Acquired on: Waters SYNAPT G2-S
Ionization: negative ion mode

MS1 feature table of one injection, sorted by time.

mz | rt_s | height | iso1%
527.089 | 124 | 4.5e2 | -
165.056 | 125 | 5.1e3 | -
149.060 | 125 | 4.5e3 | -
133.029 | 125 | 4.0e3 | -
229.018 | 125 | 3.9e3 | -
307.086 | 125 | 3.3e3 | -
387.130 | 125 | 2.9e3 | -
256.977 | 125 | 1.9e3 | -
253.073 | 125 | 1.6e3 | -
325.096 | 125 | 1.6e3 | -
290.034 | 125 | 1.3e3 | -
855.134 | 125 | 8.5e2 | -
166.052 | 125 | 4.3e2 | -
195.066 | 126 | 2.9e3 | -
324.059 | 126 | 2.6e3 | -
191.035 | 126 | 2.0e3 | -
123.008 | 126 | 2.0e3 | -
289.003 | 126 | 1.8e3 | -
338.092 | 126 | 1.0e3 | -
209.045 | 126 | 9.1e2 | -
321.118 | 126 | 8.1e2 | -
289.166 | 126 | 7.0e2 | -
383.099 | 127 | 4.2e3 | -
364.018 | 127 | 3.4e3 | -
327.072 | 127 | 2.0e3 | -
291.018 | 127 | 1.9e3 | -
332.081 | 127 | 1.8e3 | -
317.034 | 127 | 1.4e3 | -
188.036 | 127 | 1.3e3 | -
258.134 | 127 | 9.1e2 | -
345.115 | 127 | 5.6e2 | -
241.119 | 128 | 2.9e3 | -
287.056 | 128 | 2.4e3 | -
419.193 | 128 | 2.3e3 | -
108.021 | 128 | 1.3e3 | -
549.219 | 128 | 9.3e2 | -
271.063 | 128 | 8.1e2 | -
315.019 | 129 | 2.4e3 | -
869.145 | 129 | 1.7e3 | 29
457.068 | 129 | 1.4e3 | -
